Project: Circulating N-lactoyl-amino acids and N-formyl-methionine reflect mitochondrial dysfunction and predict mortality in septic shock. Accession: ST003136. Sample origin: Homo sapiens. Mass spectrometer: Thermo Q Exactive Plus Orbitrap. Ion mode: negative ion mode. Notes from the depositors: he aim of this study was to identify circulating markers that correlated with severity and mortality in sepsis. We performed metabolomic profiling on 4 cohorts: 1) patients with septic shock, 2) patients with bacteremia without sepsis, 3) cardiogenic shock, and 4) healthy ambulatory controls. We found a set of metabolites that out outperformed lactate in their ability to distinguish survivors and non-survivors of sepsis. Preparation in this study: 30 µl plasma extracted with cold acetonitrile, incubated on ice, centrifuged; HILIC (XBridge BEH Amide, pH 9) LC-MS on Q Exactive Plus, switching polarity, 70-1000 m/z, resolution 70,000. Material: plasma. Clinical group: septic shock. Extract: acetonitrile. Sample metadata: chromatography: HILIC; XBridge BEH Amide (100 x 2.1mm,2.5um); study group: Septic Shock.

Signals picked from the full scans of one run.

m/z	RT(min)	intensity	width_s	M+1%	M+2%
665.086	6.80	1.2e5	9	38	-
331.079	6.80	1.2e5	5	-	-
250.987	6.80	1.1e5	5	-	-
283.046	6.80	8.8e4	6	-	-
125.024	6.80	5.6e4	23	-	-
102.056	6.80	5.5e4	11	-	-
83.025	6.82	6.5e5	13	5	-
85.030	6.82	5.2e5	7	-	-
294.994	6.82	4.2e5	8	-	-
235.046	6.82	2.4e5	8	-	-
117.019	6.82	2.3e5	29	-	-
272.072	6.82	1.7e5	8	-	-
217.016	6.82	8.7e4	6	-	-
94.030	6.82	6.7e4	14	-	-
627.138	6.82	5.7e4	8	-	-
102.020	6.82	5.0e4	378	-	-
219.014	6.82	4.5e4	5	-	-
87.009	6.84	7.5e5	13	5	-
146.046	6.84	2.8e5	13	-	-
448.990	6.84	1.4e5	13	13	-
343.053	6.84	1.3e5	6	-	-
118.942	6.84	9.4e4	17	-	-
515.018	6.84	8.4e4	12	-	-
305.063	6.84	7.3e4	6	-	-
687.067	6.84	6.8e4	7	-	-
285.132	6.84	5.3e4	6	-	-
103.022	6.84	5.1e4	13	-	-
138.020	6.84	4.6e4	229	-	-
401.069	6.86	9.3e5	7	13	9
161.046	6.86	8.1e5	162	7	-
449.153	6.86	4.4e5	6	17	-
407.090	6.86	4.4e5	7	7	11
103.040	6.86	3.9e5	8	-	-
335.047	6.86	3.5e5	13	10	23
191.032	6.86	2.1e5	11	-	-
191.006	6.86	1.2e5	10	-	-
224.073	6.86	7.4e4	5	-	-
313.004	6.86	6.7e4	19	-	-
423.052	6.86	6.6e4	6	-	-
130.087	6.86	5.6e4	147	-	-
373.003	6.86	5.5e4	10	-	-
80.012	6.86	5.1e4	37	-	-
142.051	6.86	5.1e4	396	-	-
155.002	6.88	7.3e5	27	-	-
190.036	6.88	2.1e5	23	-	-
357.029	6.88	1.7e5	12	14	-
280.043	6.88	1.5e5	7	-	-
221.067	6.88	1.4e5	96	-	-
439.033	6.88	9.2e4	11	-	-
190.989	6.88	8.5e4	8	-	-
141.011	6.88	7.6e4	6	-	-
213.002	6.88	5.6e4	14	-	-
114.980	6.88	5.3e4	307	-	-
101.025	6.90	5.0e5	336	-	-
115.004	6.90	1.1e5	26	-	-
261.073	6.90	9.1e4	8	-	-
455.007	6.90	8.0e4	10	-	-
470.971	6.90	6.9e4	11	-	-
141.023	6.90	6.5e4	22	-	-
200.945	6.90	5.8e4	13	-	-
426.162	6.90	4.6e4	5	-	-
411.043	6.92	9.7e4	24	-	-
335.158	6.92	9.5e4	6	-	-
117.016	6.92	9.0e4	26	-	-
293.136	6.94	3.8e5	10	12	-
299.156	6.94	2.0e5	10	-	-
247.057	6.94	1.4e5	7	-	-
126.017	6.94	8.4e4	270	-	-
229.047	6.94	5.5e4	9	-	-
133.014	6.96	8.6e5	45	-	-
126.905	6.96	2.3e5	184	-	-
296.038	6.96	2.3e5	18	-	-
240.001	6.96	7.9e4	28	-	-
132.012	6.96	5.5e4	11	-	-
173.093	6.96	5.3e4	10	-	-
253.032	6.98	8.2e5	12	9	8
275.015	6.98	8.4e4	11	-	-
91.030	7.01	2.1e5	13	-	-
137.036	7.01	7.5e4	58	-	-
73.030	7.03	5.1e5	16	-	-
103.040	7.03	3.5e5	487	-	-
74.007	7.03	2.4e5	5	-	-
112.052	7.03	2.0e5	121	-	-
245.125	7.03	8.3e4	7	-	-
217.120	7.03	4.9e4	6	-	-
119.976	7.05	7.8e5	9	-	-
151.985	7.05	4.8e5	12	-	-
307.151	7.05	2.0e5	12	16	-
79.958	7.05	1.4e5	10	-	-
313.172	7.05	1.0e5	12	-	-
553.090	7.05	7.4e4	9	-	-
569.054	7.05	7.0e4	9	-	-
575.072	7.05	6.7e4	10	-	-
591.036	7.05	5.2e4	10	-	-
103.981	7.05	5.0e4	9	-	-
121.972	7.05	4.6e4	6	-	-
129.019	7.07	4.8e5	11	-	-
122.976	7.07	3.0e5	12	-	-
358.976	7.07	2.8e5	12	-	-
501.023	7.07	2.5e5	7	14	19
240.016	7.07	2.3e5	12	-	-
523.004	7.07	1.7e5	7	16	26
336.994	7.07	1.7e5	10	-	-
380.958	7.07	1.5e5	15	-	-
276.973	7.07	1.3e5	11	-	-
117.997	7.07	1.1e5	12	-	-
146.025	7.07	8.6e4	316	-	-
136.052	7.07	6.4e4	127	-	-
191.056	7.07	6.4e4	104	-	-
243.008	7.07	5.2e4	11	-	-
153.980	7.07	4.5e4	12	-	-
642.964	7.07	4.5e4	9	-	-
85.005	7.09	3.9e5	103	-	-
239.030	7.09	1.7e5	12	-	-
320.062	7.09	1.7e5	6	-	-
239.027	7.09	1.2e5	10	-	-
544.986	7.09	1.1e5	9	-	-
302.052	7.09	7.9e4	4	-	-
103.004	7.09	7.3e4	182	-	-
620.982	7.09	4.6e4	9	-	-
316.965	7.09	4.6e4	14	-	-
199.170	7.09	4.6e4	250	-	-
195.051	7.11	8.7e5	104	8	-
300.991	7.11	2.7e5	14	-	-
343.002	7.11	1.9e5	15	-	-
382.994	7.11	7.9e4	15	-	-
478.935	7.11	5.1e4	12	-	-
137.987	7.11	4.8e4	23	-	-
425.005	7.13	7.5e4	17	-	-
221.060	7.17	1.3e5	10	-	-
722.708	7.19	2.8e5	11	83	-
91.030	7.19	1.8e5	13	-	-
700.713	7.19	6.9e4	11	76	-
105.047	7.19	5.2e4	448	-	-
368.059	7.21	1.4e5	10	-	-
203.104	7.21	7.2e4	10	-	-
100.986	7.30	2.5e5	259	-	-
141.013	7.30	4.7e4	32	-	-
155.002	7.41	7.5e5	17	-	-
91.030	7.41	1.9e5	10	-	-
204.971	7.41	1.1e5	56	-	-
172.958	7.45	7.8e5	16	-	-
260.125	7.45	5.4e4	10	-	-
82.954	7.51	5.8e4	106	-	-
201.136	7.54	3.0e5	12	9	-
91.030	7.54	1.9e5	22	-	-
262.955	7.56	6.9e4	58	-	-
172.958	7.62	9.7e5	10	-	-
328.985	7.62	8.7e4	54	-	-
345.016	7.69	6.7e4	51	-	-
286.974	7.71	6.0e4	52	-	-
263.013	7.73	1.1e5	57	-	-
200.955	7.73	7.3e4	52	-	-
446.965	7.75	6.1e4	43	-	-
246.981	7.78	2.0e5	57	-	-
116.973	7.78	5.7e4	53	-	-
320.914	7.78	5.4e4	44	-	-
342.896	7.78	4.8e4	43	-	-
78.959	7.80	8.7e5	90	-	-
181.010	7.80	4.4e5	283	5	18
260.976	7.82	2.7e5	56	6	-
220.945	7.82	5.8e4	52	-	-
380.935	7.84	8.0e4	43	-	-
178.973	7.86	5.9e5	356	-	-
298.932	7.86	1.6e5	46	-	-
364.961	7.86	1.6e5	46	-	-
118.952	7.88	7.4e4	60	-	-
282.958	7.91	3.0e5	49	-	-
213.086	7.99	2.0e5	12	-	-
139.026	7.99	5.3e4	88	-	-
285.155	8.03	1.0e5	10	-	-
255.108	8.05	6.1e5	14	8	-
305.048	8.05	3.2e5	19	-	-
293.064	8.05	2.7e5	16	9	-
271.082	8.05	1.7e5	15	-	-
369.198	8.05	1.3e5	10	18	-
337.111	8.05	1.2e5	14	-	-
277.090	8.05	1.2e5	14	-	-
327.177	8.05	1.1e5	10	-	-
251.042	8.05	1.1e5	25	-	-
375.067	8.05	1.1e5	12	-	-
311.146	8.05	9.1e4	15	-	-
171.075	8.05	8.2e4	20	-	-
156.078	8.05	6.8e4	14	-	-
347.216	8.05	5.2e4	10	-	-
397.048	8.05	5.1e4	11	-	-
413.023	8.05	5.0e4	16	-	-
216.060	8.05	5.0e4	12	-	-
317.166	8.05	4.6e4	14	-	-
333.045	8.05	4.5e4	30	-	-
195.086	8.08	1.8e5	14	-	-
216.135	8.08	1.7e5	12	-	-
174.102	8.08	6.6e4	12	-	-
155.066	8.08	5.2e4	22	-	-
145.062	8.10	3.6e5	22	6	-
132.080	8.10	8.4e4	12	-	-
115.015	8.10	5.2e4	68	-	-
118.051	8.10	5.2e4	29	-	-
181.072	8.10	4.9e4	25	-	-
155.002	8.12	8.3e5	50	-	-
136.033	8.12	7.2e5	104	-	-
91.030	8.12	1.8e5	47	-	-
155.046	8.12	1.8e5	33	-	-
316.045	8.12	1.7e5	179	18	-
193.035	8.12	1.4e5	74	-	-
391.041	8.12	6.9e4	15	-	-
299.074	8.12	5.4e4	15	-	-
154.062	8.14	7.4e5	12	-	-
299.170	8.14	1.5e5	17	-	-
131.035	8.14	1.2e5	6	-	-
146.966	8.14	1.1e5	24	-	-
341.192	8.14	1.0e5	11	-	-
163.025	8.14	9.4e4	163	-	-
107.046	8.14	8.9e4	24	-	-
230.076	8.14	6.7e4	14	-	-
215.033	8.14	6.5e4	88	-	-
131.046	8.14	5.6e4	26	-	-
131.079	8.14	5.2e4	12	-	-
131.133	8.14	4.7e4	14	-	-
146.102	8.16	9.4e5	11	3	-
319.064	8.16	5.3e5	14	10	6
189.125	8.16	2.7e5	11	8	-
185.091	8.16	1.4e5	15	-	-
325.162	8.16	1.3e5	11	-	-
265.057	8.18	2.2e5	15	-	-
227.102	8.18	2.0e5	24	10	-
313.186	8.18	1.5e5	12	13	-
313.090	8.18	8.6e4	12	-	-
331.182	8.18	6.5e4	11	-	-
267.094	8.18	6.4e4	12	-	-
182.032	8.20	4.1e5	94	-	-
293.176	8.20	1.5e5	239	-	-
347.060	8.20	7.9e4	15	-	-
247.166	8.20	7.7e4	9	-	-
145.039	8.20	4.7e4	12	-	-
258.182	8.22	6.4e4	9	-	-
385.017	8.22	5.6e4	15	-	-
191.011	8.24	4.5e4	25	-	-
161.093	8.30	5.6e4	20	-	-
191.011	8.51	6.0e4	24	-	-
173.130	8.54	3.5e5	10	10	-
216.929	8.54	1.8e5	298	-	-
314.906	8.54	5.4e4	166	-	-
336.888	8.56	5.0e4	130	-	-
176.936	8.62	7.3e4	341	-	-
282.958	8.68	2.0e5	252	-	-
364.961	8.68	8.6e4	260	-	-
155.002	8.73	8.4e5	17	-	-
91.030	8.73	1.6e5	10	-	-
298.932	8.75	1.4e5	230	-	-
323.146	8.77	8.0e4	23	-	-
335.049	8.79	2.9e5	5	-	-
165.005	8.79	1.0e5	6	-	-
155.002	8.86	8.4e5	8	-	-
485.936	8.86	6.6e4	61	-	-
116.929	8.88	6.1e5	105	-	-
191.107	8.88	5.7e4	14	-	-
194.947	8.90	1.3e5	310	-	-
167.021	8.94	4.3e5	30	-	-
91.030	8.96	1.7e5	16	-	-
155.002	8.99	8.4e5	5	-	-
191.027	8.99	7.5e4	77	-	-
344.017	8.99	6.8e4	58	-	-
344.013	8.99	5.4e4	52	-	-
111.009	9.03	8.8e5	97	-	-
190.932	9.03	5.1e4	27	-	-
192.023	9.05	8.2e5	109	-	-
425.998	9.05	1.1e5	69	-	-
485.199	9.07	7.3e4	19	21	-
343.978	9.07	4.9e4	47	-	-
91.030	9.09	1.5e5	5	-	-
191.011	9.09	8.8e4	45	-	-
343.973	9.09	6.2e4	60	-	-
508.001	9.09	5.6e4	52	-	-
112.012	9.09	5.2e4	84	-	-
463.954	9.14	1.3e5	65	-	-
193.024	9.16	1.7e5	102	-	-
198.918	9.16	5.7e4	304	-	-
313.004	9.16	5.5e4	96	-	-
342.000	9.18	5.5e5	60	11	-
190.036	9.18	2.2e5	88	-	-
200.986	9.18	1.4e5	142	-	-
294.994	9.18	1.1e5	62	-	-
191.011	9.20	8.8e4	47	-	-
91.030	9.31	1.6e5	5	-	-
191.106	9.31	5.2e4	13	-	-
155.002	9.35	8.7e5	23	-	-
191.108	9.48	4.6e4	27	-	-
380.935	9.70	5.5e4	241	-	-
91.030	9.74	1.7e5	13	-	-
78.959	9.87	7.3e5	68	-	-
116.929	9.90	6.8e5	103	-	-
191.011	9.92	5.6e4	65	-	-
122.025	10.05	1.0e5	17	-	-
278.932	10.05	5.1e4	253	-	-
155.002	10.07	8.5e5	117	-	-
91.030	10.22	1.5e5	17	-	-
345.015	10.29	5.0e4	148	-	-
78.959	10.44	5.7e5	8	-	-
122.025	10.44	8.7e4	12	-	-
78.959	10.58	5.7e5	148	-	-
91.030	10.58	1.5e5	57	-	-
122.025	10.69	1.0e5	17	-	-
247.990	10.80	5.5e4	165	-	-
122.025	10.99	9.2e4	13	-	-
156.991	11.06	4.5e5	74	-	-
223.020	11.10	1.4e5	395	-	-
122.025	11.10	9.8e4	12	-	-
156.991	11.28	4.5e5	16	-	-
191.011	11.28	4.7e4	40	-	-
305.023	11.39	8.7e4	379	12	-
91.030	11.41	1.2e5	8	-	-
122.025	11.48	9.8e4	17	-	-
256.950	11.61	5.0e4	274	-	-
174.947	11.63	3.7e5	328	-	-
191.011	11.65	5.3e4	32	-	-
246.950	12.03	5.4e4	233	-	-
252.925	12.25	1.3e5	224	-	-
191.011	12.27	5.8e4	38	-	-
234.914	12.29	8.5e4	208	-	-
156.991	12.40	5.0e5	82	-	-
91.030	12.44	1.1e5	67	-	-
191.011	12.47	5.8e4	24	-	-
155.002	12.60	8.2e5	62	-	-
255.881	13.46	7.3e4	99	-	-
143.916	13.57	2.2e5	105	-	-
273.883	13.57	1.9e5	79	-	-
273.891	13.59	1.8e5	87	-	-
350.861	13.63	1.7e5	74	-	-
274.881	13.65	7.9e4	80	-	-
196.910	13.65	7.3e4	80	-	-
216.854	13.72	5.0e4	45	-	-
270.889	13.72	4.9e4	80	-	-
99.926	13.81	1.0e5	104	-	-
194.899	13.81	4.6e4	28	-	-
195.906	13.89	9.3e5	80	-	-
272.884	13.89	9.2e5	79	-	-
196.904	13.89	2.4e5	78	-	-
194.915	13.89	4.7e4	67	-	-
156.991	13.94	4.6e5	106	-	-
192.911	13.96	3.0e5	82	-	-
284.920	13.96	6.7e4	79	-	-
234.976	13.98	6.4e4	137	-	-
135.030	14.02	1.3e5	73	-	-
232.979	14.05	6.1e5	188	-	-
199.007	14.07	1.1e5	417	10	-
124.040	14.07	7.5e4	520	-	-
370.869	14.07	6.1e4	93	28	-
292.946	14.09	1.9e5	138	-	-
90.010	14.09	1.3e5	63	-	-
132.020	14.11	5.4e4	520	-	-
467.141	14.11	5.1e4	11	24	-
293.176	14.13	3.9e5	11	17	-
248.973	14.13	1.3e5	24	-	-
115.040	14.20	1.4e5	520	-	-
87.020	14.20	1.0e5	480	-	-
199.171	14.20	7.3e4	13	-	-
265.148	14.22	1.1e5	5	-	-
228.005	14.22	4.9e4	83	-	-
325.184	14.24	1.4e5	7	19	-
311.169	14.24	1.2e5	5	-	-
227.202	14.24	8.9e4	8	-	-
241.218	14.24	5.5e4	7	-	-
92.026	14.27	1.4e5	55	-	-
122.025	14.27	1.2e5	166	-	-
220.971	14.27	1.1e5	68	-	-
130.041	14.27	9.2e4	10	-	-
129.056	14.27	9.2e4	520	-	-
339.200	14.27	8.3e4	7	-	-
120.057	14.27	8.2e4	16	-	-
281.249	14.27	6.4e4	7	-	-
116.025	14.27	6.1e4	12	-	-
168.981	14.27	6.0e4	80	-	-
144.057	14.27	5.5e4	10	-	-
283.264	14.29	8.0e5	8	19	-
91.030	14.29	3.5e5	28	-	-
118.041	14.29	1.3e5	18	-	-
106.041	14.29	1.2e5	25	-	-
352.213	14.29	9.0e4	8	24	-
167.983	14.29	8.9e4	81	-	-
134.047	14.29	7.6e4	63	-	-
142.041	14.29	6.3e4	12	-	-
110.036	14.29	4.8e4	114	-	-
227.005	14.31	4.5e5	117	-	-
132.057	14.31	4.6e4	17	-	-
244.961	14.33	9.6e4	106	-	-
174.962	14.33	8.3e4	143	-	-
285.990	14.33	5.3e4	58	-	-
222.968	14.33	4.5e4	49	-	-
304.928	14.35	1.1e5	84	-	-
100.004	14.40	6.2e4	521	-	-
233.978	14.40	6.0e4	131	-	-
166.984	14.42	8.6e5	94	-	-
232.925	14.42	6.4e5	141	-	-
173.958	14.42	5.8e5	155	-	-
122.025	14.42	1.1e5	8	-	-
234.922	14.42	6.5e4	131	-	-
391.289	14.42	6.0e4	9	-	-
278.001	14.42	4.7e4	75	-	-
233.924	14.48	1.1e5	138	13	-
